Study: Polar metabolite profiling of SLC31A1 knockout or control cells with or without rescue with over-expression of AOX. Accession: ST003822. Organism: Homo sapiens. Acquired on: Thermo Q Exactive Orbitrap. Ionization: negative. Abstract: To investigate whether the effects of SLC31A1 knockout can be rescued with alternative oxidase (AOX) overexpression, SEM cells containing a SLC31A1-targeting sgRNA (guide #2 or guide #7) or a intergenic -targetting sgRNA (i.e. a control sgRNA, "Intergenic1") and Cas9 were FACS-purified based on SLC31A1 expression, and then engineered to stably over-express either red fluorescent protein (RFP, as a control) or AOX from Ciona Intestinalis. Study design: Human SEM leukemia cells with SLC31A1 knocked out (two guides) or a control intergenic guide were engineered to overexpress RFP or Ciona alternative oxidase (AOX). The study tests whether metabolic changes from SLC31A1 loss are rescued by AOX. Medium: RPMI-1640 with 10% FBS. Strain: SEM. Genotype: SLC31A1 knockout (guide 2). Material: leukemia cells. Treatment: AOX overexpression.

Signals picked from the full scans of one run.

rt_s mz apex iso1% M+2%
653 78.959 2.9e5 - -
653 154.003 1.7e5 - -
653 230.025 1.4e5 - -
653 254.991 1.4e5 - -
653 289.116 1.4e5 - -
653 179.020 9.8e4 - -
653 234.062 9.3e4 - -
653 165.067 9.1e4 - -
653 154.087 9.0e4 - -
653 355.052 8.8e4 - -
653 261.073 7.3e4 - -
653 230.986 6.7e4 - -
654 362.051 6.3e5 - -
654 461.058 5.1e5 - -
654 335.074 4.9e5 - -
654 71.014 2.9e5 - -
654 483.043 2.3e5 - -
654 197.979 1.6e5 - -
654 570.074 1.4e5 - -
654 180.060 1.0e5 - -
654 263.976 7.2e4 - -
654 543.095 7.2e4 - -
654 359.990 7.1e4 - -
654 275.014 6.9e4 - -
656 153.990 1.8e5 - -
656 132.030 1.6e5 - -
656 121.041 1.3e5 - -
656 138.986 9.5e4 - -
656 112.040 6.8e4 - -
657 99.009 1.2e6 6 -
657 275.041 6.3e5 - -
657 241.012 3.0e5 - -
657 154.003 1.9e5 - -
657 417.069 1.6e5 - -
657 114.020 1.4e5 - -
657 169.014 1.3e5 - -
657 171.066 1.1e5 - -
657 138.002 1.1e5 - -
657 112.004 9.8e4 - -
657 175.036 8.8e4 - -
657 185.082 8.0e4 - -
657 187.098 7.8e4 - -
657 94.030 7.5e4 - -
657 336.077 7.3e4 - -
657 449.036 7.0e4 - -
659 299.041 2.7e5 12 -
659 451.073 7.8e5 - -
659 319.044 2.2e5 - -
659 363.056 1.1e5 - -
659 237.025 1.1e5 - -
659 201.052 1.0e5 - -
659 201.004 1.0e5 - -
659 268.039 1.0e5 - -
659 539.125 7.6e4 - -
660 281.052 3.5e5 - -
660 357.047 1.7e5 12 -
660 148.033 8.1e4 - -
660 495.079 8.0e4 - -
660 404.028 7.9e4 - -
662 505.084 1.8e5 - -
662 452.077 1.3e5 - -
663 557.082 1.8e5 - -
663 153.990 1.7e5 - -
663 239.004 1.1e5 - -
663 118.993 1.1e5 - -
663 119.003 9.9e4 - -
663 205.035 8.3e4 - -
663 139.004 7.3e4 - -
663 152.036 7.0e4 - -
663 168.984 6.9e4 - -
665 479.105 2.0e5 - -
665 334.011 1.0e6 - -
665 99.009 8.2e5 - -
665 343.031 3.5e5 - -
665 303.084 3.4e5 11 -
665 72.993 3.4e5 - -
665 197.996 2.7e5 - -
665 197.913 1.1e5 - -
665 129.031 1.1e5 - -
665 435.115 9.6e4 - -
665 201.041 9.3e4 - -
665 419.084 7.9e4 16 -
665 143.035 7.8e4 - -
665 426.043 7.6e4 - -
665 220.179 7.5e4 - -
665 112.040 6.9e4 - -
666 285.073 1.2e5 - -
667 135.025 4.0e5 - -
667 184.986 3.4e5 - -
667 206.031 1.6e5 - -
667 368.978 1.2e5 14 -
668 245.994 7.5e4 - -
668 149.009 8.7e5 - -
668 246.990 4.3e5 - -
668 197.977 2.5e5 - -
668 263.022 2.2e5 - -
668 135.072 2.1e5 - -
668 365.018 1.3e5 - -
668 118.994 1.2e5 - -
668 221.031 9.7e4 - -
668 344.035 7.2e4 - -
669 468.067 7.8e4 - -
670 426.070 2.9e5 - -
670 235.046 2.1e5 - -
670 119.035 1.5e5 - -
670 135.945 8.7e4 - -
670 169.008 7.1e4 - -
670 463.074 7.1e4 - -
671 265.057 2.8e5 - -
671 610.037 1.1e5 13 -
671 197.996 2.7e5 - -
671 129.092 1.0e5 - -
671 441.090 1.0e5 - -
671 295.031 9.1e4 - -
671 139.994 6.7e4 - -
672 291.017 3.7e5 11 -
673 153.990 2.4e5 - -
673 168.981 1.4e5 - -
673 231.051 1.1e5 - -
673 290.021 1.1e5 - -
673 541.085 9.9e4 19 -
673 181.992 9.6e4 - -
673 188.020 8.6e4 - -
673 140.035 7.6e4 - -
674 197.996 2.3e5 - -
674 71.014 2.3e5 - -
674 291.053 2.2e5 - -
674 365.036 2.2e5 21 -
674 395.064 1.5e5 - -
674 157.087 1.4e5 - -
674 241.036 1.1e5 - -
674 86.025 1.0e5 - -
674 177.041 8.0e4 - -
674 558.116 7.8e4 - -
674 230.986 7.7e4 - -
674 143.035 7.5e4 - -
674 555.122 7.3e4 - -
674 130.015 7.0e4 - -
674 493.048 6.8e4 - -
674 170.995 6.7e4 - -
675 285.026 7.3e5 - -
675 482.048 9.0e4 - -
676 99.009 9.1e5 - -
676 146.025 1.6e5 - -
676 198.062 1.2e5 - -
676 135.037 1.0e5 - -
676 114.056 7.1e4 - -
676 233.155 7.0e4 - -
677 365.037 2.0e5 - -
677 483.044 4.4e5 - -
677 477.070 2.0e5 - -
677 395.027 1.5e5 - -
677 495.044 1.2e5 - -
677 439.053 1.0e5 - -
677 249.062 9.8e4 - -
677 286.029 9.3e4 - -
677 127.040 8.4e4 - -
677 519.100 8.1e4 - -
677 319.068 7.6e4 - -
677 164.035 7.5e4 - -
677 149.046 7.2e4 - -
677 107.991 7.1e4 - -
677 213.041 7.0e4 - -
679 87.009 8.0e5 - -
679 100.988 5.5e5 - -
679 439.034 2.2e5 - -
679 371.539 1.6e5 - -
679 744.087 1.3e5 - -
679 185.987 1.0e5 - -
679 425.073 8.4e4 - -
679 353.054 7.9e4 - -
679 273.062 7.1e4 - -
680 193.036 4.3e5 - -
680 485.060 3.4e5 17 7
680 441.069 1.7e5 - -
680 381.079 1.5e5 - -
680 484.063 1.1e5 - -
680 171.067 1.1e5 - -
680 336.026 1.0e5 - -
680 172.958 9.9e4 - -
682 497.059 8.2e4 - -
682 381.049 1.4e6 16 -
682 409.100 1.3e6 18 5
682 426.058 6.6e5 - -
682 424.043 5.9e5 - -
682 362.085 5.0e5 - -
682 337.023 4.3e5 9 -
682 380.052 3.5e5 - -
682 301.021 3.5e5 8 -
682 197.977 2.7e5 - -
682 365.018 2.2e5 - -
682 417.052 2.2e5 - -
682 165.033 2.1e5 - -
682 153.990 2.0e5 - -
682 127.999 1.8e5 - -
682 280.040 1.8e5 29 -
682 443.014 1.6e5 11 -
682 399.058 1.1e5 - -
682 523.074 1.1e5 - -
682 157.014 1.0e5 - -
